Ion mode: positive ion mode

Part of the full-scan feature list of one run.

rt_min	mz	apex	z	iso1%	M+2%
15.88	539.497	3.3e1	-	-	-
15.88	549.468	3.0e1	-	-	-
15.88	427.282	2.9e1	-	-	-
15.88	670.583	2.9e1	-	-	-
15.88	726.633	1.7e1	-	-	-
15.88	504.428	1.6e1	-	-	-
15.88	170.098	1.3e1	-	-	-
15.89	553.502	3.3e1	-	-	-
15.89	623.585	3.1e1	-	-	-
15.89	182.958	2.5e1	-	-	-
15.89	698.625	2.1e1	-	-	-
15.89	500.488	1.6e1	-	-	-
15.90	616.532	5.3e1	-	-	-
15.90	485.318	5.1e1	-	-	-
15.90	633.561	3.0e1	-	-	-
15.90	520.448	2.9e1	-	-	-
15.90	532.451	2.8e1	-	-	-
15.90	555.529	2.2e1	-	-	-
15.90	675.614	2.2e1	-	-	-
15.90	661.382	1.4e1	-	-	-
15.91	621.571	3.3e1	-	-	-
15.91	649.578	3.1e1	-	-	-
15.91	602.511	5.3e1	-	-	-
15.91	593.542	4.4e1	-	-	-
15.91	638.600	4.2e1	-	-	-
15.91	635.587	4.0e1	-	-	-
15.91	243.875	3.3e1	-	-	-
15.91	413.250	3.2e1	-	-	-
15.91	659.576	2.9e1	-	-	-
15.91	665.634	2.3e1	-	-	-
15.92	646.580	5.4e1	-	-	-
15.92	632.562	5.3e1	-	-	-
15.92	704.640	2.9e1	-	-	-
15.93	562.494	5.1e1	-	-	-
15.93	644.566	4.7e1	-	-	-
15.93	510.472	3.8e1	-	-	-
15.93	628.525	3.4e1	-	-	-
15.93	711.398	2.5e1	-	-	-
15.93	599.600	1.0e1	-	-	-
15.94	662.604	4.5e1	-	-	-
15.94	338.322	3.2e1	-	-	-
15.94	570.531	3.0e1	1	43	-
15.94	655.587	2.4e1	-	-	-
15.94	525.481	2.2e1	-	-	-
15.94	101.015	1.5e1	-	-	-
15.94	468.417	1.2e1	-	-	-
15.95	630.544	5.3e1	-	-	-
15.95	610.586	4.8e1	-	-	-
15.95	574.479	4.4e1	-	-	-
15.95	553.510	3.8e1	-	-	-
15.95	586.493	3.1e1	-	-	-
15.95	603.525	3.0e1	-	-	-
15.96	579.520	4.1e1	-	-	-
15.96	609.567	4.1e1	-	-	-
15.96	614.517	3.5e1	-	-	-
15.96	688.616	3.4e1	-	-	-
15.96	575.484	3.4e1	-	-	-
15.96	541.513	3.0e1	-	-	-
15.96	563.487	2.9e1	-	-	-
15.96	625.591	2.7e1	-	-	-
15.96	964.527	2.1e1	-	-	-
15.96	521.442	2.1e1	-	-	-
15.97	548.478	4.8e1	-	-	-
15.97	660.599	4.1e1	-	-	-
15.97	690.621	3.6e1	-	-	-
15.97	600.508	3.4e1	-	-	-
15.97	643.535	2.7e1	-	-	-
15.97	871.427	2.4e1	-	-	-
15.97	112.091	1.8e1	-	-	-
15.97	509.450	1.5e1	-	-	-
15.97	284.899	1.3e1	-	-	-
15.97	768.664	8.1e0	-	-	-
15.97	526.490	4.5e1	-	-	-
15.97	911.459	3.7e1	-	-	-
15.98	524.480	4.9e1	-	-	-
15.98	560.468	4.2e1	-	-	-
15.98	1005.497	3.5e1	-	-	-
15.98	680.621	2.8e1	-	-	-
15.98	570.548	2.7e1	-	-	-
15.99	538.497	5.6e1	-	-	-
15.99	595.540	4.3e1	-	-	-
15.99	603.513	3.5e1	-	-	-
15.99	698.617	2.8e1	-	-	-
15.99	640.624	2.4e1	-	-	-
15.99	782.515	2.4e1	-	-	-
15.99	182.959	2.4e1	-	-	-
15.99	756.682	1.4e1	-	-	-
16.00	602.520	5.3e1	-	-	-
16.00	582.555	5.0e1	-	-	-
16.00	674.609	4.3e1	-	-	-
16.00	704.649	3.3e1	-	-	-
16.00	656.559	3.0e1	-	-	-
16.00	572.472	2.9e1	-	-	-
16.00	494.426	2.7e1	-	-	-
16.00	934.566	2.7e1	-	-	-
16.00	129.989	1.7e1	-	-	-
16.00	515.306	1.3e1	-	-	-
16.01	607.549	5.3e1	-	-	-
16.01	522.463	4.1e1	-	-	-
16.01	651.605	3.3e1	-	-	-
16.01	186.977	2.6e1	-	-	-
16.01	639.613	2.5e1	-	-	-
16.01	708.677	1.9e1	-	-	-
16.02	672.588	3.7e1	-	-	-
16.02	658.574	3.6e1	-	-	-
16.02	140.996	3.5e1	-	-	-
16.02	507.239	2.9e1	-	-	-
16.02	647.568	2.9e1	-	-	-
16.02	626.614	2.6e1	-	-	-
16.02	527.497	2.0e1	-	-	-
16.02	872.429	1.3e1	-	-	-
16.02	676.624	4.0e1	-	-	-
16.02	635.565	3.2e1	-	-	-
16.02	229.139	2.5e1	-	-	-
16.03	141.984	3.5e1	-	-	-
16.03	631.551	3.3e1	-	-	-
16.03	273.156	2.9e1	-	-	-
16.03	661.578	2.4e1	-	-	-
16.03	498.472	2.4e1	-	-	-
16.03	673.577	2.4e1	-	-	-
16.03	573.461	2.1e1	-	-	-
16.03	714.638	1.9e1	-	-	-
16.03	905.437	1.6e1	-	-	-
16.03	529.219	1.2e1	-	-	-
16.04	610.583	5.2e1	-	-	-
16.04	616.533	4.9e1	-	-	-
16.04	575.498	2.5e1	-	-	-
16.04	539.507	2.4e1	-	-	-
16.04	511.461	1.7e1	-	-	-
16.04	245.876	1.3e1	-	-	-
16.04	454.418	1.0e1	-	-	-
16.05	607.544	4.8e1	-	-	-
16.05	581.540	4.6e1	-	-	-
16.05	526.503	3.2e1	-	-	-
16.05	720.675	2.6e1	-	-	-
16.05	587.488	1.9e1	-	-	-
16.05	523.474	1.5e1	-	-	-
16.06	686.596	3.5e1	-	-	-
16.06	567.516	3.5e1	-	-	-
16.06	551.492	3.3e1	-	-	-
16.06	494.439	2.9e1	-	-	-
16.06	661.594	2.6e1	-	-	-
16.06	223.984	2.4e1	-	-	-
16.06	103.963	2.0e1	-	-	-
16.06	492.414	1.6e1	-	-	-
16.07	602.508	5.2e1	-	-	-
16.07	660.583	4.3e1	-	-	-
16.07	293.277	3.1e1	-	-	-
16.07	679.640	2.3e1	-	-	-
16.08	540.507	5.4e1	-	-	-
16.08	666.629	5.0e1	-	-	-
16.08	565.511	4.1e1	-	-	-
16.08	628.539	3.7e1	-	-	-
16.08	510.465	3.4e1	-	-	-
16.08	383.247	2.8e1	-	-	-
16.08	399.284	2.7e1	-	-	-
16.08	621.382	2.3e1	-	-	-
16.08	102.133	2.0e1	-	-	-
16.08	124.092	8.1e0	-	-	-
16.08	732.668	2.1e1	-	-	-
16.08	182.186	1.9e1	-	-	-
16.09	652.617	4.3e1	-	-	-
16.09	441.290	4.2e1	-	-	-
16.09	690.624	4.1e1	-	-	-
16.09	226.949	3.4e1	-	-	-
16.09	605.543	3.4e1	-	-	-
16.09	611.563	2.3e1	-	-	-
16.09	471.297	2.2e1	-	-	-
16.09	102.088	1.6e1	-	-	-
16.09	715.148	1.3e1	-	-	-
16.10	591.520	4.1e1	-	-	-
16.10	512.482	3.9e1	-	-	-
16.10	633.561	3.7e1	-	-	-
16.10	704.637	3.4e1	-	-	-
16.10	338.327	3.1e1	-	-	-
16.10	718.648	2.2e1	-	-	-
16.10	484.459	1.8e1	-	-	-
16.10	100.016	1.4e1	-	-	-
16.10	547.473	1.2e1	-	-	-
16.10	736.655	1.1e1	-	-	-
16.11	664.619	4.8e1	1	64	-
16.11	614.515	2.9e1	-	-	-
16.11	663.601	2.9e1	-	-	-
16.11	700.623	2.7e1	-	-	-
16.11	758.517	2.3e1	-	-	-
16.11	145.956	2.0e1	-	-	-
16.11	142.994	1.9e1	-	-	-
16.12	567.526	4.6e1	-	-	-
16.12	563.500	2.9e1	-	-	-
16.12	811.437	2.4e1	-	-	-
16.12	627.514	2.1e1	-	-	-
16.12	583.567	2.1e1	-	-	-
16.12	705.652	1.9e1	-	-	-
16.12	112.525	1.8e1	-	-	-
16.13	536.481	4.9e1	-	-	-
16.13	674.602	4.5e1	-	-	-
16.13	413.249	3.7e1	-	-	-
16.13	143.963	3.6e1	-	-	-
16.13	677.608	2.2e1	-	-	-
16.13	464.371	1.4e1	-	-	-
